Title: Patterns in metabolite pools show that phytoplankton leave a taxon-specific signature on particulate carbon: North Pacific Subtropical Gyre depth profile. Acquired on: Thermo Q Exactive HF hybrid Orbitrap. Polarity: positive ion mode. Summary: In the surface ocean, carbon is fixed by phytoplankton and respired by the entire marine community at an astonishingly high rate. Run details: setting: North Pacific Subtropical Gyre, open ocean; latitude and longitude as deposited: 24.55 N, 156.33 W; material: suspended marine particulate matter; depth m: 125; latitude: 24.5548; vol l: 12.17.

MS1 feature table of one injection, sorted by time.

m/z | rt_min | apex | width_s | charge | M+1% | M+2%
824.378 | 4.93 | 4.6e4 | 2 | - | - | -
131.035 | 4.94 | 6.3e4 | 10 | - | - | -
312.677 | 4.94 | 5.9e4 | 5 | - | - | -
316.069 | 4.94 | 4.5e4 | 5 | - | - | -
123.097 | 4.95 | 7.2e4 | 4 | - | - | -
111.024 | 4.95 | 6.4e4 | 4 | - | - | -
175.535 | 4.95 | 5.4e4 | 16 | - | - | -
228.008 | 4.95 | 5.3e4 | 7 | - | - | -
222.017 | 4.95 | 5.3e4 | 7 | - | - | -
215.090 | 4.95 | 9.4e4 | 7 | - | - | -
151.097 | 4.96 | 3.4e5 | 2 | 1 | 18 | -
123.056 | 4.96 | 2.9e5 | 2 | - | - | -
104.071 | 4.96 | 2.6e5 | 2 | - | - | -
110.060 | 4.96 | 2.2e5 | 1 | - | - | -
130.087 | 4.96 | 2.1e5 | 2 | - | - | -
231.116 | 4.96 | 1.8e5 | 1 | - | - | -
126.055 | 4.96 | 1.7e5 | 2 | - | - | -
136.100 | 4.96 | 1.6e5 | 5 | - | - | -
99.045 | 4.96 | 1.5e5 | 1 | - | - | -
96.045 | 4.96 | 1.5e5 | 1 | - | - | -
112.076 | 4.96 | 1.2e5 | 2 | - | - | -
98.061 | 4.96 | 1.1e5 | 2 | - | - | -
124.040 | 4.96 | 1.1e5 | 2 | - | - | -
128.071 | 4.96 | 8.6e4 | 2 | - | - | -
144.066 | 4.96 | 7.3e4 | 2 | - | - | -
96.056 | 4.96 | 7.1e4 | 2 | - | - | -
152.095 | 4.96 | 6.7e4 | 5 | - | - | -
144.102 | 4.96 | 6.6e4 | 3 | - | - | -
173.117 | 4.96 | 6.5e4 | 2 | - | - | -
169.102 | 4.96 | 6.0e4 | 3 | - | - | -
142.086 | 4.96 | 5.7e4 | 2 | - | - | -
223.118 | 4.96 | 5.6e4 | 3 | - | - | -
157.123 | 4.96 | 5.4e4 | 11 | - | - | -
196.126 | 4.96 | 5.0e4 | 3 | - | - | -
158.118 | 4.96 | 4.9e4 | 2 | - | - | -
240.181 | 4.96 | 4.7e4 | 167 | - | - | -
150.085 | 4.96 | 1.6e5 | 5 | - | - | -
111.044 | 4.96 | 1.4e5 | 1 | - | - | -
113.024 | 4.96 | 9.7e4 | 2 | - | - | -
132.102 | 4.96 | 6.8e4 | 3 | - | - | -
